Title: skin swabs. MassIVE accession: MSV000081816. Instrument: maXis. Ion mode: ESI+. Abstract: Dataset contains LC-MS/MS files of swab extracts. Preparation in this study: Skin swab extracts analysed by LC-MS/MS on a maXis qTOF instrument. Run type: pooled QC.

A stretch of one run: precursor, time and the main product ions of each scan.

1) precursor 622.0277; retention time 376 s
147.0756	40
177.1173	45
255.1704	62
263.1606	45
269.9349	41
274.9332	39
279.2235	43
287.9499	45
290.9313	37
319.1952	41
323.1039	49
325.2139	53
385.0841	45
391.9726	38
443.3280	52
444.3389	43
471.1668	50
475.9935	83
482.1989	39
509.2839	41
525.3015	40
540.0156	131
540.1271	59
551.3322	48
565.2183	39
571.5310	52
620.4409	225
622.0280	999

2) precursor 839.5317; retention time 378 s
109.1045	54
159.1404	30
177.1234	38
227.1998	119
228.1140	30
228.2050	54
239.0764	43
257.1410	70
381.1756	29
426.1389	29
464.7996	46
533.0325	29
576.3006	33
585.2639	30
627.2194	36
640.3695	42
652.4065	31
662.9522	31
684.1254	31
685.2545	38
701.7336	38
707.4472	47
723.4052	33
747.1910	29
835.5844	30
836.7248	69
837.5607	54
839.5327	999

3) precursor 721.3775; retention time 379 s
87.0481	12
89.0665	10
104.0770	10
133.0882	15
175.0989	9
227.2007	11
265.1578	9
267.0849	9
291.2295	12
353.2761	13
509.3320	10
546.2698	9
575.4153	14
577.3771	9
589.2982	10
601.4265	106
602.4335	28
603.4235	29
619.4337	30
620.4418	28
621.4435	36
621.5229	9
622.4621	9
641.4171	23
641.4865	42
663.4354	16
664.4130	11
721.3762	999

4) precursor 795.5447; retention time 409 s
89.0594	10
117.1211	7
133.0868	19
175.0972	10
177.1194	8
178.1193	15
181.0955	9
187.1519	8
274.1907	8
275.2215	8
276.1988	14
283.2549	9
315.1922	14
351.2606	8
412.1888	11
433.1169	8
463.2191	9
475.2528	7
551.3079	9
611.3107	9
614.3840	13
730.9247	12
735.3827	8
774.1573	9
791.5989	11
792.5809	22
793.5509	26
795.5447	999

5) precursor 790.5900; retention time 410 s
87.0426	37
131.0718	42
133.0662	49
133.0901	72
134.0831	37
159.1075	30
177.1106	99
221.1487	37
253.1437	44
266.1752	40
298.1747	71
327.2031	38
337.2129	31
499.2277	31
538.7704	38
568.3801	30
591.3561	168
599.2226	35
605.3336	37
606.5424	32
663.4578	30
671.6129	53
707.4875	42
709.5084	35
766.0041	31
788.4650	49
788.5936	56
790.5912	999

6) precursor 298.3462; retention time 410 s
95.0830	29
131.9281	47
133.0927	40
152.0285	47
156.1342	37
170.0968	38
240.0347	34
257.2482	51
261.9397	30
263.2352	87
275.9484	43
281.2300	38
298.3454	999

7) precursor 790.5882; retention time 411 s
87.0370	118
89.0496	84
133.0858	130
175.1284	63
176.1022	68
178.1168	133
184.0586	64
193.0513	65
235.1334	65
260.9290	68
266.0962	51
302.9976	60
309.1913	59
325.2719	53
390.2764	52
415.1698	68
427.2327	77
457.3111	58
485.1695	52
547.3483	92
583.2050	56
591.3639	59
592.3412	73
752.0691	53
787.4175	91
787.9128	70
788.4247	67
790.5884	999

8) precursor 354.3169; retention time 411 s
93.0339	142
99.1160	172
101.0407	155
113.0759	232
113.0970	46
133.1010	152
206.9796	115
228.1324	79
229.1187	142
245.2346	93
295.2834	200
313.2302	88
314.2988	101
331.3043	287
336.3133	157
337.2779	86
352.3537	69
354.3180	999

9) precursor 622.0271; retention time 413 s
619.4362	999
620.4379	492
622.0305	319

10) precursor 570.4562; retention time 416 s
89.0601	172
133.0859	146
145.1236	83
147.0995	69
177.1085	63
191.1224	68
218.0078	99
229.1046	104
235.1476	69
275.1665	73
279.1878	74
329.1695	87
359.3177	83
366.3033	92
371.2278	746
372.2258	139
428.3273	127
445.2999	70
480.3836	75
509.1313	61
534.2975	71
540.4994	75
553.4047	60
553.4336	60
567.3824	87
567.6185	99
568.2610	67
570.4595	999

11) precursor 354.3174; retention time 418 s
96.9213	110
100.0758	93
101.0373	51
113.0767	69
121.0686	112
161.1296	104
168.1804	116
182.0897	154
202.0828	86
228.1189	68
248.2089	24
260.0550	86
265.2524	28
295.2680	133
303.2246	74
313.2934	388
314.3038	122
331.3100	507
352.3100	93
354.3191	999

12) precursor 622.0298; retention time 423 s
103.0745	49
209.1284	63
225.1670	48
227.9246	47
229.2143	69
233.1765	43
254.9350	52
257.2870	46
268.9207	49
269.9458	57
271.1589	49
274.9324	57
287.2276	42
309.9518	60
321.2244	62
329.9610	42
355.1504	41
367.2427	46
417.2972	53
475.9979	119
477.9869	45
504.1995	57
540.0233	63
557.9922	51
619.4339	53
619.8901	46
620.4485	82
622.0284	999

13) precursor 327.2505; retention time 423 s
99.1178	137
109.0996	204
127.1143	293
128.1134	105
133.0567	16
170.0500	108
196.8681	100
211.1629	81
241.2821	124
264.1585	129
268.2725	72
269.1019	56
302.8921	70
307.1562	68
307.2670	69
327.2483	999

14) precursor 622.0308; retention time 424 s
111.1177	53
138.0592	62
147.0987	62
175.1009	49
186.9676	47
187.9433	50
189.1580	55
234.1845	60
264.1891	56
267.9380	80
273.2389	81
287.2509	61
289.8763	55
321.2357	59
392.0294	62
413.9867	47
441.3092	60
467.3448	51
477.9899	81
540.0092	130
558.0033	76
577.3718	50
589.3575	55
596.7849	55
618.4102	79
619.4498	63
620.4296	106
622.0279	999

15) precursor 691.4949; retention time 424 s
103.0776	48
186.1559	60
212.2367	59
244.2323	56
254.1025	36
260.8044	36
325.9425	39
333.3748	67
367.2357	34
368.1855	45
374.0056	51
375.2108	56
390.1787	34
403.7986	46
457.7912	65
467.7583	34
504.8451	39
516.2618	34
531.3361	37
579.0325	39
611.3473	36
625.9794	35
648.4649	50
679.8975	39
687.4355	34
689.4518	176
689.5305	36
691.4990	999

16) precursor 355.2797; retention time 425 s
99.0709	20
100.0644	15
103.0582	12
109.0496	14
139.1418	6
141.1230	19
142.1102	20
147.0741	18
167.9211	14
228.1204	18
228.1586	27
244.8809	14
268.2440	9
295.2917	12
296.0301	6
313.2903	33
314.2943	22
318.0089	13
331.2539	9
331.2988	65
332.3020	32
339.2684	15
353.2923	23
355.2789	999

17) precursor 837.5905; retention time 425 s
97.0582	14
227.1958	13
228.1208	38
229.1116	20
229.2696	15
230.2206	16
247.9272	15
255.1583	15
289.0309	14
441.2224	19
497.3606	17
510.8252	15
515.2690	21
516.2719	17
523.2159	13
541.3587	16
636.7837	14
687.4903	17
703.4305	20
708.4381	19
795.3394	15
800.2997	19
818.9508	14
827.5602	16
833.6309	23
834.6385	15
835.5065	16
837.5883	999

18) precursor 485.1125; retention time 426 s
164.0846	105
197.1222	191
209.0267	74
210.8572	86
241.0273	17
257.1858	97
282.9983	102
283.0477	91
285.0225	30
291.2338	84
317.2151	19
334.1547	95
341.2105	63
347.3216	83
357.0785	121
357.2188	80
360.2469	51
407.7093	69
408.3730	68
439.2872	78
447.2878	89
449.3063	74
449.3657	58
451.3332	89
473.2408	49
482.3133	90
485.1157	999

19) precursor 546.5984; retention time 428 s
185.1934	43
191.1520	41
203.1623	62
206.9940	55
228.1234	38
236.0433	77
245.1757	87
254.1371	79
298.3456	285
311.1998	54
353.2629	62
376.0378	57
398.1612	41
458.1019	37
460.2935	47
473.8683	67
475.2941	39
485.7906	56
512.4183	56
515.3333	39
536.8984	58
543.3340	58
543.4087	35
544.5765	85
546.5963	999

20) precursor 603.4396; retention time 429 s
89.0602	47
133.0834	21
171.1781	24
240.0938	29
249.1684	23
252.1687	40
259.2397	26
263.1862	28
268.1473	45
271.0500	22
307.1721	25
320.1531	22
329.2733	30
345.1928	32
367.0992	31
457.4061	40
482.8080	56
495.8578	26
523.3810	25
540.2921	56
546.2688	29
556.8143	36
599.8961	21
600.4061	33
600.4658	27
600.5085	36
601.3933	33
603.4431	999

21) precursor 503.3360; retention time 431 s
102.0624	85
117.0940	141
147.0986	96
188.1407	91
200.1257	83
216.1953	125
221.1841	101
231.0810	55
262.0663	114
267.1737	128
287.2560	130
330.2506	92
350.2943	75
351.2056	92
360.2962	69
373.2127	53
401.2325	124
442.2320	49
452.0805	75
455.3329	117
464.0766	56
487.3649	71
501.3618	160
503.3339	999

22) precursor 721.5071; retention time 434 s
101.0590	55
118.0842	71
133.0838	53
145.1174	121
217.1884	74
233.9928	52
247.1994	55
269.1690	58
309.2783	64
311.0062	55
311.2813	59
313.1985	85
323.0924	74
328.2321	53
339.2493	55
364.9519	79
370.7619	47
386.1432	55
425.1687	48
433.2359	62
498.3493	47
534.7928	52
545.3919	67
559.3247	67
692.9506	57
709.7009	64
719.1052	80
721.5011	999

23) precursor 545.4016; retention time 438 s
141.1619	21
177.1137	19
185.1358	15
229.1445	12
242.9335	13
272.2009	20
273.2352	13
284.1817	15
294.3121	18
298.3497	19
301.2136	17
339.1589	15
349.1799	21
375.1706	113
375.9710	15
376.1783	12
395.2739	15
398.3168	15
423.2617	13
469.3119	19
487.2933	77
488.2897	20
504.8330	15
525.4221	18
542.5533	20
543.1497	15
543.5729	20
545.4026	999

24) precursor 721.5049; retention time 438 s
131.1084	96
133.0832	65
191.1331	73
218.1659	56
240.8864	60
259.1531	41
338.1252	48
345.1593	36
358.9261	41
363.1884	46
374.3344	58
419.1850	56
419.2211	56
436.3117	40
447.3523	40
453.1116	33
473.2488	49
497.3423	46
581.3710	49
589.4200	35
591.1245	42
633.4734	36
637.3353	47
705.4897	66
706.4304	45
719.4174	62
719.4853	130
721.5031	999

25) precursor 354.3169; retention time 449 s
97.1025	44
99.0621	78
101.0394	44
117.0801	61
125.1302	51
131.0865	70
147.0840	127
158.0914	49
190.8977	45
201.9881	40
229.1882	61
230.0960	43
239.2170	47
243.2052	37
251.2737	38
294.0879	37
295.2776	75
297.8418	43
313.2837	125
313.3251	55
314.2953	110
331.3021	440
331.3609	45
332.3025	143
335.2890	44
336.2504	39
336.3151	40
354.3170	999

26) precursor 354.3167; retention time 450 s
77.0055	44
79.0017	33
88.0275	49
97.0438	39
98.1043	34
101.0422	71
103.0578	29
113.0733	29
116.0523	43
128.0926	39
140.0909	70
147.0874	79
148.0827	47
154.1014	31
173.1507	26
196.8644	27
201.8594	32
205.1602	29
295.2835	45
309.0086	26
313.2931	148
314.2822	59
330.2972	34
331.3001	492
332.3035	165
333.3049	73
336.3062	55
354.3156	999

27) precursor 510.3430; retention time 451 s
87.0411	89
113.1352	107
133.0835	135
134.0867	84
149.0802	107
161.1168	152
162.9109	90
175.1298	105
177.1149	119
216.1236	82
228.1140	95
229.2163	82
232.1212	125
244.2382	110
249.1719	97
269.1289	163
278.2237	92
289.1602	123
309.1666	104
343.2296	117
344.2496	104
359.2986	87
397.2975	146
427.2889	122
428.3746	86
482.2077	81
494.4017	105
508.5806	999

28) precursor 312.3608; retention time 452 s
105.0324	20
113.0949	15
135.1134	10
136.1207	24
184.9753	17
253.2137	17
268.0401	12
271.2284	145
272.2325	12
294.2180	17
309.8740	12
310.3188	15
312.3619	999

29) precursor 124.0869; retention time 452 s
99.7650	13
124.0888	999

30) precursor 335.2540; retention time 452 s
156.9480	96
335.2557	999
